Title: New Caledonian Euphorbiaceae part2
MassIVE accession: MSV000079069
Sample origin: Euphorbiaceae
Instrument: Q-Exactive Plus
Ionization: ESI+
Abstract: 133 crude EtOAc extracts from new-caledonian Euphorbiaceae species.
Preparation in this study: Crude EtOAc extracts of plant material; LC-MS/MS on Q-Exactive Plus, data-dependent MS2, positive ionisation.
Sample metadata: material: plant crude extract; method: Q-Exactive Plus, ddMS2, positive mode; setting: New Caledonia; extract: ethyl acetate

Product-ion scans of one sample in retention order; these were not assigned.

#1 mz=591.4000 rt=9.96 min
57.0705: 723, 231.0977: 597, 233.0743: 678, 234.0770: 444, 247.1805: 659, 250.1008: 1512, 251.1036: 1064, 289.1367: 2510, 290.1398: 1755, 291.1330: 606, 306.1631: 2403, 307.1666: 1856, 308.1606: 643, 309.0824: 469, 366.1503: 522, 367.1454: 424, 421.2084: 1507, 422.2116: 3750, 423.2070: 2266, 477.2710: 1460, 478.2742: 5775, 479.2704: 3569, 480.2690: 544, 533.3373: 496, 534.3370: 4381, 535.3340: 2961, 536.3372: 445, 591.3969: 9999

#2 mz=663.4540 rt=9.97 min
57.0706: 1294, 327.0771: 931, 383.1405: 4167, 384.1443: 485, 439.2031: 9999, 440.2069: 1507, 495.2657: 9359, 496.2690: 1705, 551.3303: 320

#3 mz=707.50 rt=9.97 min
57.0706: 647, 327.0769: 236, 383.1405: 1388, 384.1428: 398, 439.2030: 5546, 440.2068: 1837, 495.2657: 9999, 496.2692: 3769, 497.2725: 409, 551.3289: 1218, 552.3321: 459

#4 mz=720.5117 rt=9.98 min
58.0658: 9999, 59.0610: 762, 199.1693: 1015, 311.2943: 1081, 495.2668: 442

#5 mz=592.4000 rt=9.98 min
57.0706: 942, 63.9087: 973, 233.0742: 675, 233.0949: 748, 247.1805: 699, 250.1007: 1188, 251.1037: 769, 252.0960: 817, 289.1365: 1730, 290.1398: 1453, 291.1335: 1441, 306.1633: 1682, 307.1667: 1204, 308.1607: 1467, 311.0797: 671, 311.2942: 562, 367.1430: 875, 422.2112: 1175, 423.2068: 4640, 424.2079: 1755, 478.2751: 1210, 479.2705: 6363, 480.2716: 3082, 481.2717: 494, 534.3376: 554, 535.3340: 4903, 536.3348: 2558, 592.3979: 9999

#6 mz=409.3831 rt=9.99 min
69.0705: 2035, 81.0704: 5004, 83.0861: 1152, 93.0703: 969, 95.0859: 9999, 107.0858: 2566, 109.1015: 6235, 111.1171: 1680, 119.0855: 1046, 121.1014: 3693, 123.1169: 3552, 133.1013: 1413, 135.1168: 2795, 137.1324: 5795, 147.1168: 1616, 149.1325: 3874, 161.1324: 1843, 163.1481: 1710, 175.1483: 1094, 177.1638: 1654, 191.1791: 1466, 203.1795: 1540, 205.1946: 883, 217.1950: 1097, 231.2106: 1811, 257.2261: 973, 271.2418: 1601, 409.3830: 1161

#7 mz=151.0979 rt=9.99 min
56.0502: 252, 59.0611: 215, 67.0297: 1001, 68.0329: 510, 68.0501: 924, 69.0453: 795, 70.0657: 243, 81.0452: 251, 82.0656: 450, 83.0608: 798, 84.0561: 692, 85.0764: 197, 93.0450: 272, 94.0655: 273, 95.0607: 470, 97.0764: 406, 107.0607: 325, 108.0560: 204, 109.0764: 1443, 110.0716: 4982, 111.0794: 8290, 112.0828: 313, 122.0715: 335, 123.0919: 268, 124.0870: 1800, 134.0712: 1027, 135.0917: 574, 151.0977: 9999

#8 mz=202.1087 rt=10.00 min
68.0501: 242, 79.0296: 491, 93.0451: 549, 95.0609: 333, 102.0918: 329, 114.9563: 294, 119.0605: 375, 120.0558: 1616, 121.0641: 427, 134.0715: 525, 145.1010: 235, 159.1165: 229, 161.0821: 9999, 162.0880: 777, 175.0976: 416, 179.0927: 490, 202.1087: 1964

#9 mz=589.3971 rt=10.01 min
57.0706: 427, 118.9735: 217, 231.0980: 550, 233.0740: 478, 247.1798: 349, 250.1007: 1093, 289.1364: 1998, 290.1396: 161, 306.1629: 1876, 307.1665: 151, 309.0838: 471, 365.1457: 583, 421.2086: 3347, 422.2115: 466, 477.2712: 4753, 478.2745: 616, 533.3339: 3537, 534.3370: 671, 589.3962: 9999

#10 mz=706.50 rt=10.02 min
57.0706: 493, 383.1399: 1256, 439.2029: 5312, 440.2064: 732, 495.2655: 9999, 496.2687: 1924, 551.3271: 1108, 706.5090: 1069

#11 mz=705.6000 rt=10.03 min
57.0705: 605, 64.0325: 1288, 383.1382: 1074, 439.2023: 4597, 495.2652: 9633, 551.3300: 1175, 705.5983: 9999

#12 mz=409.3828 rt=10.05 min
69.0704: 2158, 81.0703: 4553, 83.0860: 1244, 93.0701: 1107, 95.0859: 9999, 97.1012: 1128, 107.0857: 2715, 109.1014: 8461, 111.1169: 1738, 119.0855: 1501, 121.1013: 3637, 123.1169: 3996, 133.1010: 1223, 135.1169: 2610, 137.1324: 4885, 147.1165: 1695, 149.1324: 3532, 161.1322: 2018, 163.1479: 3540, 175.1481: 1550, 177.1634: 1343, 189.1635: 1582, 191.1795: 1409, 203.1792: 2131, 205.1950: 1337, 231.2101: 1225, 271.2420: 985, 409.3816: 1301

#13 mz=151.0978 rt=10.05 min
56.0502: 351, 58.0657: 204, 59.0610: 241, 67.0297: 1206, 68.0330: 573, 68.0500: 1113, 69.0453: 944, 70.0658: 257, 81.0452: 261, 82.0656: 501, 83.0608: 1031, 84.0561: 702, 93.0451: 347, 94.0655: 236, 95.0607: 382, 97.0763: 420, 107.0609: 284, 108.0559: 236, 109.0764: 1626, 110.0715: 4787, 111.0794: 7587, 112.0827: 366, 122.0714: 360, 123.0917: 278, 124.0870: 1672, 134.0712: 1197, 135.0916: 597, 151.0976: 9999

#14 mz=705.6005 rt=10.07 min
57.0706: 344, 65.9217: 87, 65.9263: 115, 112.0875: 82, 126.1031: 80, 383.1386: 372, 439.2029: 1896, 440.2069: 278, 495.2655: 3806, 496.2690: 633, 551.3298: 557, 705.6021: 9999

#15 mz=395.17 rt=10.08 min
57.0706: 456, 69.0704: 293, 81.0704: 394, 83.0860: 393, 95.0858: 451, 98.0968: 9999, 99.1000: 449, 107.0857: 280, 109.1016: 233, 135.1168: 273, 147.1167: 333, 159.1168: 222, 161.1326: 227, 182.1538: 1340, 311.1169: 5205, 312.1187: 534, 395.1741: 251

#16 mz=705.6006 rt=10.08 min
439.2025: 495, 495.2647: 826, 551.3276: 66, 705.5957: 9999

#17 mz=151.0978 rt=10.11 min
56.0502: 330, 58.0659: 258, 59.0610: 215, 67.0297: 784, 68.0330: 346, 68.0501: 1030, 69.0453: 1045, 70.0657: 201, 81.0452: 278, 82.0656: 558, 83.0609: 858, 84.0561: 773, 93.0450: 263, 94.0656: 255, 95.0607: 384, 97.0764: 458, 107.0605: 327, 109.0765: 1554, 110.0716: 5078, 111.0794: 8212, 112.0827: 321, 122.0714: 448, 123.0918: 385, 124.0870: 1611, 133.0758: 199, 134.0712: 1162, 135.0916: 516, 151.0977: 9999

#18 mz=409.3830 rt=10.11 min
64.0702: 2878, 69.0704: 2069, 81.0703: 3764, 83.0858: 1645, 95.0859: 9999, 97.1015: 1041, 107.0858: 2619, 109.1014: 9301, 111.1171: 1599, 119.0856: 1345, 121.1013: 2883, 123.1169: 4353, 133.1013: 1140, 135.1167: 2656, 137.1324: 4052, 147.1168: 1543, 149.1323: 3012, 161.1324: 1588, 163.1479: 3928, 175.1482: 1515, 177.1637: 1180, 189.1638: 1726, 191.1794: 1760, 203.1791: 2085, 205.1953: 2121, 217.1946: 1130, 308.8080: 1055, 314.8180: 1095

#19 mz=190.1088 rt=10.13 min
66.0345: 1463, 67.0297: 2259, 80.0499: 2457, 81.0453: 1067, 83.0609: 911, 95.0609: 984, 95.0857: 940, 107.0606: 5414, 108.0556: 2044, 109.0763: 1282, 110.0716: 1727, 111.0797: 1122, 119.0852: 768, 121.0759: 792, 121.1013: 929, 122.0715: 2341, 124.0870: 904, 133.1016: 1166, 136.0866: 848, 147.0666: 1009, 148.0868: 6674, 149.0235: 1002, 149.0819: 9999, 150.0903: 3813, 163.0979: 2379, 167.0059: 804, 173.0821: 2204, 190.1082: 7924

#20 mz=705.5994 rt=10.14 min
57.0705: 78, 74.0979: 54, 81.0707: 52, 91.8737: 50, 439.2017: 380, 495.2636: 726, 551.3251: 63, 573.4489: 65, 705.5974: 9999

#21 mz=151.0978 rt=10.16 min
56.0501: 299, 58.0658: 203, 59.0610: 234, 67.0297: 1290, 68.0330: 669, 68.0500: 1030, 69.0453: 1196, 70.0658: 225, 81.0453: 273, 82.0656: 561, 83.0609: 956, 84.0561: 726, 93.0451: 292, 94.0654: 262, 95.0608: 390, 97.0765: 475, 107.0604: 254, 109.0764: 1493, 110.0715: 4751, 111.0794: 7880, 112.0822: 231, 122.0714: 573, 123.0918: 310, 124.0870: 1767, 133.0760: 251, 134.0712: 1120, 135.0917: 506, 151.0976: 9999

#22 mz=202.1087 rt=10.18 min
68.0500: 274, 79.0295: 443, 93.0451: 568, 95.0605: 265, 102.0917: 383, 114.9563: 344, 119.0605: 274, 120.0557: 1542, 121.0642: 454, 134.0712: 487, 161.0820: 9999, 162.0880: 558, 175.0975: 377, 179.0927: 596, 202.1084: 1798

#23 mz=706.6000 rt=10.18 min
70.0369: 87, 70.9457: 82, 81.0704: 82, 242.9655: 90, 358.9333: 94, 383.1384: 147, 439.2032: 720, 495.2652: 1357, 496.2687: 194, 528.9794: 96, 551.3278: 140, 551.8942: 81, 706.6000: 9999

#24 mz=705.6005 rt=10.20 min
83.0108: 53, 95.0861: 55, 439.2012: 174, 495.2646: 382, 705.5966: 9999

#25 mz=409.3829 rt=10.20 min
69.0705: 1968, 81.0703: 5429, 83.0860: 1268, 93.0702: 1092, 95.0859: 9999, 107.0857: 2961, 109.1014: 8173, 111.1170: 1290, 119.0856: 1233, 121.1012: 3547, 123.1169: 4963, 133.1011: 1231, 135.1167: 3076, 137.1324: 5375, 147.1167: 1341, 149.1323: 3073, 161.1324: 1511, 163.1480: 2622, 175.1480: 1059, 177.1637: 1263, 189.1638: 1367, 191.1792: 1599, 203.1794: 1399, 205.1944: 834, 217.1952: 1241, 231.2100: 837, 308.8067: 936, 409.3816: 1177

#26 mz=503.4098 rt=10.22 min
57.0706: 1575, 71.0861: 1363, 74.0970: 329, 85.1019: 413, 137.0600: 247, 145.0283: 1521, 149.0233: 9999, 150.0264: 642, 177.0545: 6747, 178.0585: 405, 194.0578: 489, 195.0648: 330

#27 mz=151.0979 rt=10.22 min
56.0501: 295, 59.0611: 222, 64.0371: 393, 67.0297: 986, 68.0330: 517, 68.0500: 928, 69.0453: 918, 70.0656: 226, 81.0452: 287, 82.0656: 522, 83.0608: 815, 84.0561: 571, 93.0451: 349, 94.0653: 231, 95.0608: 456, 97.0763: 453, 107.0604: 319, 109.0763: 1537, 110.0715: 4882, 111.0794: 8500, 112.0827: 295, 122.0715: 430, 123.0919: 334, 124.0869: 1691, 133.0766: 192, 134.0712: 1161, 135.0914: 436, 151.0976: 9999

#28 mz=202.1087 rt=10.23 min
79.0295: 388, 93.0450: 460, 95.0607: 305, 102.0917: 377, 114.9565: 296, 119.0604: 299, 120.0558: 1600, 121.0638: 438, 134.0713: 567, 145.1011: 221, 161.0821: 9999, 162.0888: 695, 175.0978: 480, 179.0928: 522, 202.1086: 1832

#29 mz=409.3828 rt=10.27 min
67.0548: 969, 69.0704: 2239, 81.0703: 5273, 83.0860: 1053, 93.0701: 1072, 95.0858: 9999, 107.0857: 2192, 109.1013: 6298, 111.1171: 1407, 119.0856: 1120, 121.1013: 3315, 123.1168: 3999, 133.1011: 1177, 135.1168: 2585, 137.1324: 6244, 147.1166: 1459, 149.1322: 2793, 161.1322: 1568, 163.1481: 1950, 175.1481: 1180, 177.1639: 1016, 189.1636: 793, 191.1793: 1297, 203.1791: 941, 217.1946: 1066, 231.2104: 1756, 257.2262: 875, 271.2411: 1390

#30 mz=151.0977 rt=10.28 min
56.0501: 259, 58.0659: 218, 59.0611: 237, 67.0296: 840, 68.0330: 391, 68.0500: 900, 69.0453: 781, 70.0656: 222, 81.0453: 230, 82.0656: 356, 83.0608: 882, 84.0560: 692, 93.0450: 296, 94.0656: 219, 95.0607: 370, 97.0763: 355, 107.0606: 323, 109.0764: 1377, 110.0715: 4528, 111.0793: 7660, 112.0826: 299, 122.0714: 384, 123.0918: 282, 124.0870: 1550, 133.0757: 168, 134.0711: 1202, 135.0918: 436, 151.0976: 9999

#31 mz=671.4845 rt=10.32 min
57.0706: 1855, 65.9272: 394, 65.9301: 224, 69.0703: 246, 85.1018: 218, 89.0598: 276, 149.0956: 388, 163.1121: 226, 191.1058: 304, 196.8583: 201, 257.1507: 2403, 258.1548: 231, 343.6622: 289, 454.7411: 229, 488.5284: 220, 511.3760: 398, 517.4602: 2502, 518.4683: 264, 541.4595: 3037, 542.4619: 334, 553.4166: 253, 555.4041: 268, 567.4352: 2058, 568.4437: 212, 585.4483: 9999, 586.4531: 1846, 611.4639: 338

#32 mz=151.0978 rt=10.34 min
56.0501: 250, 58.0658: 225, 59.0611: 277, 63.9613: 256, 67.0297: 1108, 68.0330: 597, 68.0500: 1110, 69.0453: 1037, 70.0657: 275, 81.0452: 266, 82.0656: 503, 83.0608: 950, 84.0561: 719, 85.0765: 213, 93.0450: 283, 95.0608: 473, 97.0764: 461, 107.0606: 255, 109.0764: 1654, 110.0716: 4904, 111.0794: 8490, 112.0825: 296, 122.0714: 432, 123.0919: 315, 124.0870: 1961, 134.0712: 1262, 135.0917: 580, 151.0976: 9999

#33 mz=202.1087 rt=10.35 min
68.0500: 237, 79.0295: 524, 93.0451: 495, 95.0609: 233, 102.0918: 319, 114.9565: 346, 119.0606: 277, 120.0558: 1666, 121.0636: 374, 134.0713: 450, 161.0821: 9999, 162.0888: 599, 175.0977: 435, 179.0925: 546, 202.1085: 1876

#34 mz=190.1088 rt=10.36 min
64.0516: 1651, 66.0344: 1182, 67.0297: 1776, 68.0497: 641, 80.0500: 2445, 81.0451: 897, 95.0609: 844, 95.0857: 743, 107.0607: 4482, 108.0562: 1866, 109.0762: 944, 110.0714: 1371, 111.0792: 1278, 122.0713: 1764, 124.0868: 936, 132.0554: 774, 133.1005: 593, 134.0707: 594, 135.1163: 629, 136.0863: 866, 147.0658: 881, 148.0868: 6430, 149.0820: 9999, 150.0892: 3906, 150.1019: 766, 163.0974: 2073, 173.0818: 2076, 190.1080: 6347

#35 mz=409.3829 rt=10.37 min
69.0704: 3261, 81.0703: 5473, 83.0858: 1998, 93.0703: 1531, 95.0859: 9999, 107.0857: 2549, 109.1015: 7582, 119.0856: 1506, 121.1012: 4204, 123.1169: 4160, 133.1011: 1540, 135.1167: 3584, 137.1323: 6747, 147.1168: 1822, 149.1324: 3960, 161.1323: 2668, 163.1483: 2898, 175.1479: 1880, 177.1639: 1421, 189.1639: 1888, 191.1793: 2269, 203.1796: 1727, 217.1955: 1439, 257.2269: 1218, 308.8072: 2593, 314.8184: 2445, 318.7928: 1216, 409.3829: 1719

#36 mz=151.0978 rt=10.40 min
56.0501: 323, 63.9674: 483, 67.0297: 1050, 68.0330: 503, 68.0500: 1072, 69.0453: 1041, 70.0657: 254, 81.0452: 247, 82.0655: 505, 83.0608: 811, 84.0560: 768, 85.0766: 250, 93.0450: 359, 94.0654: 275, 95.0607: 455, 97.0765: 383, 107.0607: 306, 109.0765: 1448, 110.0715: 4748, 111.0794: 8217, 112.0827: 307, 122.0713: 460, 123.0917: 324, 124.0870: 1814, 133.0760: 241, 134.0712: 1169, 135.0917: 550, 151.0976: 9999

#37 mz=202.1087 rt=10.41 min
64.0013: 522, 68.0500: 226, 79.0296: 447, 93.0452: 561, 95.0606: 274, 102.0917: 392, 114.9565: 339, 119.0604: 327, 120.0557: 1626, 121.0639: 362, 134.0713: 493, 145.1011: 201, 161.0821: 9999, 162.0886: 690, 175.0974: 392, 179.0925: 440, 202.1086: 1617

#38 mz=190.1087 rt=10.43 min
56.0502: 831, 64.0737: 2922, 66.0345: 1963, 67.0297: 2322, 80.0500: 2961, 81.0452: 1267, 83.0608: 804, 95.0608: 986, 95.0859: 897, 107.0607: 5649, 108.0561: 2096, 109.0763: 973, 110.0714: 1478, 111.0794: 1240, 122.0718: 1603, 124.0871: 1013, 132.0556: 816, 133.1012: 983, 134.0713: 815, 136.0871: 1017, 147.0663: 1136, 148.0868: 8876, 149.0819: 9999, 150.0902: 4065, 150.1025: 821, 163.0975: 2032, 173.0820: 2063, 190.1078: 6327

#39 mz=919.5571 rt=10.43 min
311.2943: 2400, 420.2296: 1499, 448.2591: 1203, 452.2186: 1323, 460.2232: 1858, 475.2103: 3071, 476.2048: 1169, 477.2704: 5781, 485.2332: 1182, 491.2440: 9999, 492.2491: 2710, 503.2451: 6171, 504.2501: 3313, 505.2619: 2431, 506.2687: 2048, 507.2758: 1485, 515.2446: 1781, 518.2292: 4533, 519.2794: 7084, 520.2809: 1222, 521.2133: 1637, 531.2391: 2420, 535.2645: 3879, 545.2560: 1150, 549.2479: 1609, 563.2647: 8070, 564.2678: 1782, 651.2836: 1655

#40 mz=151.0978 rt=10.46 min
56.0501: 308, 58.0658: 236, 59.0611: 231, 67.0297: 863, 68.0331: 420, 68.0501: 979, 69.0453: 1011, 70.0656: 253, 81.0452: 313, 82.0657: 512, 83.0608: 975, 84.0561: 797, 93.0452: 324, 94.0655: 278, 95.0608: 438, 97.0763: 471, 107.0607: 328, 109.0764: 1560, 110.0716: 4702, 110.0835: 619, 111.0794: 7782, 112.0828: 287, 122.0715: 424, 123.0919: 393, 124.0870: 1772, 134.0712: 1097, 135.0917: 580, 151.0977: 9999

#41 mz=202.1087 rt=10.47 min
68.0499: 230, 79.0295: 401, 93.0451: 563, 95.0608: 255, 102.0916: 439, 114.9565: 434, 119.0603: 266, 120.0557: 1833, 121.0642: 474, 134.0713: 592, 145.1016: 210, 159.1168: 205, 161.0821: 9999, 162.0886: 606, 175.0978: 380, 179.0927: 574, 202.1085: 1711

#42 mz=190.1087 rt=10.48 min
64.0520: 2727, 66.0344: 1512, 67.0296: 2649, 68.0497: 716, 80.0500: 2739, 81.0449: 969, 83.0603: 829, 95.0605: 716, 95.0856: 995, 107.0607: 6205, 108.0561: 2734, 109.0763: 1448, 110.0714: 1954, 111.0795: 1149, 121.0757: 930, 122.0712: 2395, 124.0870: 1114, 133.1011: 1183, 134.0709: 799, 136.0864: 845, 147.0666: 1531, 148.0867: 9023, 149.0819: 9999, 150.0901: 5385, 150.1018: 945, 163.0977: 2844, 173.0820: 2385, 190.1081: 8212

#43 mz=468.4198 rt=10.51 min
55.0549: 822, 57.0704: 1083, 58.0293: 910, 60.0451: 826, 67.0549: 1651, 69.0705: 7040, 70.0656: 1058, 79.0547: 791, 81.0704: 9999, 84.0813: 6191, 93.0703: 2632, 95.0859: 4890, 96.0812: 1452, 105.0700: 1149, 107.0858: 3318, 108.0814: 1307, 109.1016: 3056, 119.0856: 1074, 121.1014: 1717, 123.1170: 1651, 126.0913: 1014, 133.1012: 966, 135.1169: 1794, 147.1166: 1070, 149.1328: 832, 150.1274: 819, 152.1434: 1993, 468.4180: 2446

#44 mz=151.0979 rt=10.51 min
56.0502: 305, 59.0610: 190, 67.0297: 1147, 68.0272: 187, 68.0330: 572, 68.0501: 894, 69.0453: 944, 70.0656: 253, 81.0452: 287, 82.0656: 421, 83.0609: 895, 84.0561: 727, 85.0766: 178, 93.0451: 302, 94.0657: 283, 95.0607: 475, 97.0765: 361, 107.0606: 236, 109.0764: 1465, 110.0716: 4638, 111.0794: 7900, 112.0828: 329, 122.0714: 406, 123.0916: 240, 124.0870: 1559, 134.0713: 1152, 135.0917: 525, 151.0977: 9999

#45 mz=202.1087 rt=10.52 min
63.9692: 523, 68.0501: 285, 79.0296: 666, 93.0452: 596, 95.0607: 258, 102.0916: 368, 114.9564: 352, 119.0607: 400, 120.0558: 1795, 121.0639: 536, 134.0715: 642, 136.0867: 203, 145.1011: 292, 161.0822: 9999, 162.0885: 697, 175.0977: 434, 179.0927: 568, 202.1086: 1900

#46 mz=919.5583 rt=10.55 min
311.2939: 2262, 420.2296: 2622, 448.2216: 1015, 452.2216: 2141, 460.2260: 2207, 475.2120: 4423, 476.2090: 2390, 477.2639: 2593, 491.2441: 6567, 492.2477: 1638, 503.2445: 6635, 504.2511: 3076, 505.2591: 1544, 506.2705: 1311, 515.2424: 1043, 518.2309: 9999, 519.2272: 1316, 519.2746: 2917, 521.2172: 2313, 531.2397: 2612, 535.2365: 4082, 536.2343: 1716, 545.2532: 1266, 549.2480: 1755, 563.2653: 6118, 564.2690: 1379, 609.2679: 1083, 651.2793: 3186

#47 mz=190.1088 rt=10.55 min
66.0344: 2093, 67.0297: 2883, 80.0501: 2900, 81.0453: 1254, 95.0855: 715, 107.0607: 6303, 107.0856: 734, 108.0555: 2073, 108.0636: 749, 109.0764: 1561, 110.0717: 1667, 111.0794: 1152, 121.0757: 859, 122.0716: 2069, 124.0866: 989, 133.1007: 829, 135.1163: 701, 136.0866: 790, 147.0661: 904, 147.1161: 715, 148.0868: 7880, 149.0819: 9999, 150.0902: 4450, 150.1021: 718, 163.0978: 2827, 167.0059: 858, 173.0820: 2798, 190.1080: 8485

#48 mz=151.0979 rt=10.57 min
56.0502: 327, 58.0658: 206, 67.0297: 1230, 68.0332: 692, 68.0501: 1076, 69.0453: 1177, 70.0658: 281, 81.0453: 248, 82.0656: 472, 83.0608: 920, 84.0561: 698, 93.0451: 330, 94.0656: 292, 95.0608: 442, 97.0765: 442, 107.0607: 337, 108.0560: 259, 109.0766: 1516, 110.0716: 4968, 111.0794: 7958, 112.0829: 275, 122.0714: 592, 123.0919: 396, 124.0870: 1925, 133.0759: 201, 134.0714: 1090, 135.0917: 498, 151.0977: 9999

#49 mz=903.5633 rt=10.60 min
63.9242: 1089, 459.2176: 3020, 460.2252: 9999, 461.2306: 3632, 473.2338: 1888, 474.2387: 567, 487.2482: 581, 492.2518: 6664, 493.2550: 1604, 505.2201: 3335, 506.2253: 735, 515.2440: 776, 519.2387: 5590, 520.2446: 2973, 531.2403: 551, 533.2545: 2170, 534.2574: 574, 547.2703: 2066, 548.2755: 924, 575.2634: 1110, 591.2617: 901, 592.2655: 602, 593.2753: 1468, 606.2814: 1227, 635.2870: 1882, 636.2883: 550, 825.5322: 1924, 826.5330: 825

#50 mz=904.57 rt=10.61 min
459.2169: 1987, 460.2248: 9999, 461.2296: 5678, 462.2347: 1034, 473.2345: 1241, 474.2383: 978, 492.2520: 5644, 493.2553: 3120, 505.2205: 2802, 506.2235: 1361, 516.2468: 659, 519.2384: 5366, 520.2430: 3935, 521.2484: 1141, 533.2543: 1445, 534.2582: 1035, 547.2702: 1938, 548.2745: 1349, 575.2629: 991, 592.2650: 661, 593.2745: 1280, 594.2795: 760, 606.2845: 1059, 607.2855: 812, 635.2872: 1810, 636.2894: 1072, 825.5301: 1337, 826.5339: 1258

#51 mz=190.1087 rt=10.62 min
66.0345: 1472, 67.0297: 2323, 80.0500: 2573, 81.0454: 1146, 83.0605: 726, 95.0604: 798, 97.0761: 567, 107.0607: 4834, 108.0553: 2160, 108.0634: 641, 109.0766: 923, 110.0716: 1250, 111.0796: 1246, 121.0754: 726, 121.1009: 581, 122.0714: 1703, 124.0867: 890, 132.0549: 593, 133.1007: 619, 136.0864: 827, 147.0664: 899, 148.0868: 6977, 149.0225: 581, 149.0820: 9999, 150.0900: 3791, 163.0977: 2033, 173.0820: 2270, 190.1078: 6005
